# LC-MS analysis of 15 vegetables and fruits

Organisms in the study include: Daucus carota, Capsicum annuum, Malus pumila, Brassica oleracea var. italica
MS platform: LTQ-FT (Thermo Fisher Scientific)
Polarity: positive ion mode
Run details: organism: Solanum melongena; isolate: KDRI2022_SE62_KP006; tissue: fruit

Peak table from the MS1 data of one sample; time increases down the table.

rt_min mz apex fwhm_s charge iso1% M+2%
61.43 845.285 6.7e4 90 1 43 -
61.43 257.174 1.1e4 18 - - -
61.49 442.279 2.3e4 23 - - -
61.73 362.290 2.2e4 47 - - -
61.78 369.203 1.4e5 43 1 19 -
61.78 685.439 5.3e4 39 1 37 -
61.78 700.443 4.6e4 43 1 44 -
61.78 677.020 3.8e4 163 - - -
61.78 376.304 3.2e4 47 - - -
61.78 1030.672 1.9e4 36 - - -
61.78 615.792 1.2e4 318 - - -
61.84 565.228 6.2e4 74 - - -
61.84 614.738 3.2e4 164 - - -
61.84 670.372 1.8e4 30 - - -
61.84 343.212 1.1e4 85 - - -
61.91 645.291 1.4e5 22 1 39 -
61.91 654.397 5.7e4 29 1 48 -
61.91 661.284 3.8e4 22 1 33 -
61.91 673.218 3.4e4 210 - - -
61.91 360.238 2.3e4 45 - - -
61.91 603.343 2.3e4 19 - - -
61.91 1243.485 1.5e4 30 - - -
61.98 350.221 3.3e4 36 2 34 -
61.98 1029.674 3.0e4 36 - - -
61.98 534.318 2.8e4 23 - - -
61.98 843.094 2.5e4 102 - - -
61.98 443.226 2.3e4 19 - - -
61.98 680.962 2.1e4 26 - - -
61.98 467.335 1.8e4 23 - - -
61.98 511.228 1.4e4 15 - - -
61.98 719.409 1.3e4 39 - - -
61.98 315.243 1.2e4 35 - - -
62.04 699.439 1.2e5 47 - - -
62.04 625.467 1.1e5 36 1 33 -
62.04 678.515 1.1e5 39 1 43 -
62.04 643.477 1.0e5 36 1 41 8
62.04 607.456 7.3e4 36 1 42 -
62.04 277.216 5.8e4 43 1 17 -
62.04 626.469 4.1e4 42 - - -
62.04 515.343 3.3e4 29 2 50 -
62.04 435.346 2.6e4 30 - - -
62.04 747.085 2.5e4 461 - - -
62.04 354.263 2.0e4 56 - - -
62.04 355.103 2.0e4 31 - - -
62.04 713.410 1.6e4 39 - - -
62.04 615.788 1.4e4 63 - - -
62.04 427.194 1.3e4 45 - - -
62.04 457.279 1.3e4 22 - - -
62.04 523.326 1.3e4 26 - - -
62.04 751.766 1.3e4 56 - - -
62.04 495.256 1.2e4 111 - - -
62.10 714.401 6.4e4 42 - - -
62.10 705.452 4.6e4 39 1 35 -
62.10 675.748 3.4e4 25 - - -
62.10 746.443 2.8e4 20 - - -
62.10 745.426 2.5e4 17 - - -
62.10 1045.653 2.0e4 26 - - -
62.10 962.234 1.6e4 121 - - -
62.10 589.447 1.6e4 33 - - -
62.10 401.212 1.5e4 49 - - -
62.10 959.687 1.3e4 26 - - -
62.10 425.183 1.2e4 35 - - -
62.16 741.489 4.6e4 50 1 40 -
62.16 375.200 4.6e4 20 - - -
62.16 745.435 2.8e4 30 - - -
62.16 431.167 2.4e4 20 - - -
62.16 740.478 2.2e4 20 - - -
62.16 566.232 2.0e4 70 - - -
62.16 415.194 1.8e4 20 - - -
62.16 471.235 1.6e4 20 - - -
62.22 213.148 1.0e5 20 1 14 -
62.22 426.193 4.8e4 53 - - -
62.22 507.369 3.4e4 20 1 36 -
62.27 790.483 2.5e4 16 - - -
62.27 226.127 1.4e4 48 - - -
62.32 834.504 2.7e4 23 1 46 -
62.37 508.268 3.1e4 16 - - -
62.37 667.329 2.1e4 38 - - -
62.43 878.532 3.9e4 20 1 36 -
62.43 485.273 3.0e4 16 - - -
62.48 922.559 3.3e4 20 - - -
62.48 966.583 2.6e4 21 - - -
62.48 344.243 1.7e4 27 - - -
62.53 410.238 4.6e4 21 - - -
62.53 550.313 3.0e4 18 - - -
62.53 1010.614 1.9e4 20 - - -
62.53 327.216 1.9e4 80 - - -
62.60 443.227 2.3e4 23 - - -
62.60 1054.649 1.1e4 15 - - -
62.66 493.206 4.6e4 47 1 28 -
62.66 291.195 1.1e4 65 - - -
62.73 244.190 5.5e4 21 1 13 -
62.73 226.180 1.9e4 20 - - -
62.77 467.240 1.6e4 19 - - -
62.77 532.304 1.3e4 17 - - -
62.81 790.474 1.8e4 27 - - -
62.85 685.284 1.6e4 24 1 48 -
62.85 455.264 1.5e4 41 - - -
62.89 680.327 9.2e4 20 1 35 -
62.89 509.201 7.3e4 195 1 27 -
62.89 701.255 1.7e4 24 - - -
62.94 923.557 1.3e4 23 - - -
63.06 769.480 1.1e4 36 - - -
63.18 293.211 1.2e5 25 1 20 -
63.18 657.457 8.7e4 16 1 48 13
63.18 351.214 7.6e4 25 1 18 -
63.18 711.375 6.0e4 16 1 37 29
63.18 695.406 2.9e4 16 - - -
63.18 710.368 2.3e4 16 - - -
63.18 739.477 1.7e4 20 - - -
63.18 383.151 1.6e4 20 - - -
63.18 674.482 1.5e4 127 - - -
63.22 1017.397 1.3e5 59 1 58 20
63.22 346.258 8.8e4 25 1 21 -
63.22 843.343 3.5e4 52 - - -
63.22 679.439 3.3e4 20 1 46 -
63.22 367.188 3.2e4 25 - - -
63.22 507.187 2.3e4 36 - - -
63.22 275.200 2.1e4 20 - - -
63.28 412.271 4.7e4 17 1 36 -
63.28 1034.421 2.6e4 59 1 57 -
63.28 446.275 1.8e4 20 - - -
63.34 645.289 1.2e5 25 1 39 -
63.34 662.318 2.1e4 23 - - -
63.34 667.322 1.1e4 37 - - -
63.40 768.479 2.2e4 73 - - -
63.40 358.222 1.4e4 25 - - -
63.40 432.276 1.3e4 16 - - -
63.40 363.178 1.2e4 23 - - -
63.46 550.314 5.1e4 19 1 27 -
63.46 999.380 3.2e4 84 1 49 21
63.46 964.822 1.4e4 36 - - -
63.54 203.128 1.4e5 26 1 10 -
63.54 476.276 4.8e4 17 - - -
63.54 762.431 3.6e4 21 1 44 -
63.54 999.389 2.9e4 46 1 54 23
63.54 494.288 2.0e4 19 - - -
63.54 541.329 1.6e4 14 - - -
63.54 443.195 1.1e4 16 - - -
63.60 766.460 1.7e4 62 - - -
63.65 431.168 4.7e4 23 1 16 -
63.65 543.343 3.9e4 14 - - -
63.65 785.414 1.6e4 10 - - -
63.65 641.265 1.3e4 10 - - -
63.65 497.300 1.1e4 36 - - -
63.69 410.238 1.4e5 23 - - -
63.69 375.201 1.1e5 23 1 19 -
63.69 415.194 3.5e4 23 - - -
63.69 802.442 1.6e4 10 - - -
63.69 488.157 1.6e4 23 - - -
63.73 467.241 2.5e4 23 - - -
63.73 962.241 1.5e4 54 - - -
63.73 410.291 1.2e4 11 - - -
63.73 967.407 1.2e4 34 - - -
63.77 796.479 1.3e4 23 1 53 -
63.77 800.422 1.3e4 39 - - -
63.84 229.143 4.4e4 19 - - -
63.84 845.284 3.8e4 102 1 32 -
63.84 364.269 3.3e4 24 - - -
63.84 675.748 2.3e4 55 - - -
63.84 329.231 2.0e4 22 - - -
63.92 764.447 7.1e4 24 1 45 -
64.01 316.284 4.8e4 16 - - -
64.01 355.102 3.5e4 26 - - -
64.01 684.357 2.1e4 16 - - -
64.01 997.371 1.3e4 36 - - -
64.10 495.255 1.3e4 55 - - -
64.33 341.195 3.1e4 50 1 19 -
64.33 379.153 1.6e4 22 - - -
64.33 648.310 1.6e4 46 - - -
64.33 490.299 1.4e4 108 1 31 -
64.39 323.185 4.5e4 22 - - -
64.39 679.336 3.6e4 23 1 35 -
64.39 305.174 2.6e4 22 - - -
64.39 363.176 2.1e4 18 - - -
64.39 358.222 2.0e4 33 - - -
64.44 762.431 3.3e4 20 1 50 -
64.44 846.286 1.5e4 100 - - -
64.44 664.291 1.3e4 97 - - -
64.49 562.314 1.5e4 23 - - -
64.49 629.296 1.4e4 79 - - -
64.49 605.344 1.2e4 16 - - -
64.60 476.276 4.3e4 19 1 29 -
64.60 494.288 1.9e4 22 - - -
64.60 667.320 1.6e4 32 - - -
64.60 347.182 1.2e4 25 - - -
64.65 307.190 2.8e4 39 1 23 -
64.65 649.323 2.8e4 29 - - -
64.65 342.227 1.4e4 29 - - -
64.70 473.252 2.2e4 33 - - -
64.75 536.334 1.2e5 19 1 27 -
64.75 640.477 1.0e5 16 1 40 -
64.75 677.020 3.5e4 170 - - -
64.75 674.498 3.3e4 23 - - -
64.75 614.739 2.6e4 68 - - -
64.75 474.257 1.6e4 29 - - -
64.81 642.493 6.0e4 17 - - -
64.81 673.218 2.8e4 85 - - -
64.81 788.550 2.6e4 13 - - -
64.81 688.516 2.3e4 13 - - -
